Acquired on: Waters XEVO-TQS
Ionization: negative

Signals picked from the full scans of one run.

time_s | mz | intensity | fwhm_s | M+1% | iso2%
485 | 403.321 | 3.5e7 | 10 | - | -
485 | 403.257 | 3.2e7 | 10 | - | -
485 | 403.064 | 3.2e7 | 10 | - | -
485 | 403.128 | 3.1e7 | 10 | - | -
485 | 403.385 | 3.0e7 | 8 | - | -
485 | 403.000 | 2.9e7 | 10 | - | -
485 | 402.936 | 2.9e7 | 12 | - | -
485 | 403.449 | 2.7e7 | 12 | - | -
485 | 403.513 | 2.6e7 | 12 | - | -
485 | 402.872 | 2.5e7 | 10 | - | -
485 | 402.808 | 2.0e7 | 12 | - | -
487 | 178.572 | 6.1e7 | 82 | - | -
489 | 178.956 | 7.3e7 | 80 | - | -
489 | 178.892 | 6.7e7 | 92 | - | -
489 | 179.148 | 5.4e7 | 77 | - | -
489 | 179.212 | 3.9e7 | 73 | - | -
489 | 181.197 | 2.4e7 | 80 | - | -
489 | 179.276 | 1.8e7 | 80 | - | -
489 | 180.301 | 1.5e7 | 43 | - | -
491 | 180.493 | 3.3e7 | 94 | - | -
491 | 181.261 | 1.4e7 | 63 | - | -
493 | 178.508 | 7.1e7 | 77 | - | -
493 | 180.749 | 4.2e7 | 77 | - | -
493 | 180.813 | 4.1e7 | 65 | - | -
493 | 180.621 | 4.1e7 | 77 | - | -
493 | 180.941 | 4.1e7 | 77 | - | -
493 | 180.685 | 4.0e7 | 80 | - | -
493 | 180.877 | 3.7e7 | 77 | - | -
493 | 181.133 | 3.2e7 | 82 | - | -
493 | 180.429 | 3.1e7 | 77 | - | -
493 | 180.365 | 2.8e7 | 77 | - | -
496 | 178.764 | 7.4e7 | 80 | - | -
496 | 178.828 | 7.4e7 | 82 | - | -
496 | 178.700 | 7.2e7 | 77 | - | -
496 | 178.636 | 6.6e7 | 80 | - | -
496 | 178.444 | 5.4e7 | 88 | - | -
496 | 178.380 | 4.6e7 | 82 | - | -
496 | 181.005 | 3.7e7 | 80 | - | -
496 | 181.069 | 3.6e7 | 80 | - | -
496 | 249.970 | 1.3e7 | 90 | - | -
498 | 247.601 | 2.4e7 | 92 | - | -
498 | 179.340 | 9.6e6 | 77 | - | -
500 | 179.084 | 6.1e7 | 77 | - | -
500 | 180.557 | 3.6e7 | 82 | - | -
500 | 155.518 | 2.4e7 | 147 | - | -
500 | 249.714 | 1.6e7 | 82 | - | -
502 | 179.020 | 6.3e7 | 92 | - | -
502 | 178.316 | 3.0e7 | 80 | - | -
504 | 459.599 | 1.1e8 | 22 | - | -
504 | 460.687 | 2.9e7 | 20 | - | -
504 | 226.662 | 1.0e7 | 67 | - | -
506 | 283.011 | 1.3e8 | 12 | - | -
506 | 283.075 | 1.3e8 | 12 | - | -
506 | 283.139 | 1.3e8 | 12 | - | -
506 | 283.203 | 1.3e8 | 12 | - | -
506 | 283.267 | 1.3e8 | 12 | - | -
506 | 283.331 | 1.3e8 | 12 | - | -
506 | 283.395 | 1.3e8 | 10 | - | -
506 | 283.459 | 1.3e8 | 14 | - | -
506 | 283.523 | 1.3e8 | 8 | - | -
506 | 283.587 | 1.3e8 | 8 | - | -
506 | 282.947 | 1.3e8 | 12 | - | -
506 | 282.883 | 1.3e8 | 12 | - | -
506 | 282.819 | 1.3e8 | 10 | - | -
506 | 282.755 | 1.0e8 | 10 | - | -
506 | 283.651 | 8.9e7 | 6 | - | -
506 | 283.715 | 5.8e7 | 6 | - | -
506 | 282.691 | 5.1e7 | 6 | - | -
506 | 283.779 | 4.2e7 | 6 | - | -
506 | 284.227 | 4.0e7 | 6 | - | -
506 | 284.291 | 4.0e7 | 6 | - | -
506 | 284.035 | 4.0e7 | 6 | - | -
506 | 284.099 | 3.8e7 | 6 | - | -
506 | 284.163 | 3.8e7 | 6 | - | -
506 | 283.843 | 3.6e7 | 6 | - | -
506 | 284.356 | 3.6e7 | 6 | - | -
506 | 283.971 | 3.5e7 | 6 | - | -
506 | 284.419 | 3.4e7 | 6 | - | -
506 | 284.484 | 3.4e7 | 6 | - | -
506 | 283.907 | 3.1e7 | 6 | - | -
506 | 284.548 | 3.0e7 | 6 | - | -
506 | 247.729 | 2.8e7 | 84 | - | -
506 | 351.074 | 2.7e7 | 6 | - | -
506 | 351.266 | 2.6e7 | 8 | - | -
506 | 351.202 | 2.5e7 | 8 | - | -
506 | 351.330 | 2.5e7 | 8 | - | -
506 | 156.031 | 2.5e7 | 143 | - | -
506 | 247.537 | 2.4e7 | 80 | - | -
506 | 350.946 | 2.4e7 | 8 | - | -
506 | 351.010 | 2.4e7 | 8 | - | -
506 | 351.138 | 2.3e7 | 8 | - | -
506 | 156.095 | 2.3e7 | 143 | - | -
506 | 157.888 | 2.3e7 | 108 | - | -
506 | 248.049 | 2.2e7 | 82 | - | -
506 | 247.473 | 2.2e7 | 84 | - | -
506 | 157.632 | 2.2e7 | 106 | - | -
506 | 350.882 | 2.0e7 | 8 | - | -
506 | 351.395 | 2.0e7 | 8 | - | -
506 | 351.458 | 1.8e7 | 8 | - | -
506 | 249.778 | 1.6e7 | 82 | - | -
506 | 224.485 | 1.6e7 | 51 | - | -
506 | 249.906 | 1.5e7 | 75 | - | -
506 | 368.234 | 1.4e7 | 12 | - | -
506 | 224.933 | 1.3e7 | 65 | - | -
506 | 224.549 | 1.3e7 | 77 | - | -
506 | 224.805 | 1.3e7 | 118 | - | -
506 | 224.869 | 1.3e7 | 120 | - | -
506 | 341.022 | 1.3e7 | 47 | - | -
506 | 249.522 | 1.3e7 | 96 | - | -
506 | 224.997 | 1.3e7 | 100 | - | -
506 | 368.298 | 1.2e7 | 12 | - | -
506 | 225.061 | 1.2e7 | 94 | - | -
506 | 226.854 | 1.2e7 | 37 | - | -
506 | 368.426 | 1.2e7 | 8 | - | -
506 | 226.918 | 1.2e7 | 73 | - | -
506 | 226.790 | 1.2e7 | 126 | - | -
506 | 250.098 | 1.1e7 | 63 | - | -
506 | 157.312 | 1.1e7 | 137 | - | -
506 | 368.362 | 1.1e7 | 8 | - | -
506 | 249.394 | 1.1e7 | 77 | - | -
506 | 316.435 | 1.1e7 | 24 | - | -
506 | 249.458 | 1.1e7 | 92 | - | -
506 | 226.598 | 1.1e7 | 77 | - | -
506 | 224.421 | 1.0e7 | 104 | - | -
506 | 340.894 | 9.9e6 | 45 | - | -
506 | 226.534 | 9.6e6 | 82 | - | -
508 | 459.279 | 1.3e8 | 18 | - | -
508 | 459.215 | 1.3e8 | 18 | - | -
508 | 459.343 | 1.3e8 | 18 | - | -
508 | 459.471 | 1.3e8 | 18 | - | -
508 | 459.407 | 1.3e8 | 18 | - | -
508 | 459.151 | 1.2e8 | 20 | - | -
508 | 459.087 | 1.2e8 | 18 | - | -
508 | 459.023 | 1.2e8 | 18 | - | -
508 | 458.959 | 1.1e8 | 18 | - | -
508 | 459.535 | 1.1e8 | 18 | - | -
508 | 458.895 | 9.5e7 | 20 | - | -
508 | 459.663 | 7.5e7 | 18 | - | -
508 | 458.830 | 7.4e7 | 18 | - | -
508 | 459.727 | 6.3e7 | 18 | - | -
508 | 459.791 | 5.8e7 | 18 | - | -
508 | 459.855 | 5.2e7 | 18 | - | -
508 | 460.303 | 5.2e7 | 18 | - | -
508 | 460.367 | 5.1e7 | 18 | - | -
508 | 459.919 | 5.1e7 | 18 | - | -
508 | 460.239 | 5.1e7 | 20 | - | -
508 | 460.111 | 5.0e7 | 18 | - | -
508 | 460.175 | 4.9e7 | 22 | - | -
508 | 459.983 | 4.9e7 | 18 | - | -
508 | 460.431 | 4.8e7 | 18 | - | -
508 | 460.047 | 4.7e7 | 18 | - | -
508 | 460.559 | 4.0e7 | 20 | - | -
508 | 460.623 | 3.1e7 | 18 | - | -
508 | 247.793 | 2.7e7 | 90 | - | -
508 | 155.711 | 2.6e7 | 143 | - | -
508 | 247.665 | 2.5e7 | 84 | - | -
508 | 458.702 | 2.2e7 | 20 | - | -
508 | 247.409 | 2.0e7 | 84 | - | -
508 | 248.113 | 1.9e7 | 82 | - | -
508 | 460.751 | 1.8e7 | 18 | - | -
508 | 460.815 | 1.6e7 | 20 | - | -
508 | 224.677 | 1.5e7 | 59 | - | -
508 | 460.879 | 1.5e7 | 27 | - | -
508 | 249.650 | 1.4e7 | 90 | - | -
508 | 249.842 | 1.4e7 | 88 | - | -
508 | 460.943 | 1.3e7 | 18 | - | -
508 | 461.007 | 1.3e7 | 16 | - | -
508 | 224.613 | 1.3e7 | 88 | - | -
508 | 461.391 | 1.2e7 | 16 | - | -
508 | 226.726 | 1.1e7 | 67 | - | -
508 | 461.520 | 1.1e7 | 14 | - | -
508 | 461.199 | 1.0e7 | 16 | - | -
510 | 458.766 | 4.4e7 | 18 | - | -
510 | 460.495 | 4.4e7 | 18 | - | -
510 | 247.857 | 2.6e7 | 88 | - | -
510 | 247.281 | 1.3e7 | 94 | - | -
512 | 155.775 | 3.0e7 | 143 | - | -
512 | 157.952 | 2.5e7 | 110 | - | -
512 | 247.345 | 1.6e7 | 84 | - | -
512 | 410.043 | 1.5e7 | 55 | - | -
512 | 396.150 | 1.3e7 | 51 | - | -
512 | 224.357 | 9.9e6 | 73 | - | -
514 | 224.741 | 1.6e7 | 84 | - | -
514 | 410.171 | 1.5e7 | 51 | - | -
514 | 409.979 | 1.4e7 | 53 | - | -
514 | 395.958 | 1.2e7 | 51 | - | -
514 | 410.427 | 1.2e7 | 53 | - | -
514 | 340.830 | 9.6e6 | 43 | - | -
516 | 157.568 | 2.1e7 | 151 | - | -
516 | 409.915 | 1.5e7 | 53 | - | -
516 | 410.107 | 1.5e7 | 53 | - | -
518 | 325.143 | 1.3e8 | 55 | - | -
518 | 325.079 | 1.3e8 | 51 | - | -
518 | 157.440 | 2.0e7 | 108 | - | -
518 | 250.034 | 1.3e7 | 82 | - | -
518 | 395.893 | 1.2e7 | 53 | - | -
518 | 248.177 | 1.1e7 | 88 | - | -
520 | 325.207 | 1.3e8 | 55 | - | -
520 | 169.158 | 3.7e7 | 71 | - | -
520 | 326.807 | 1.5e7 | 49 | - | -
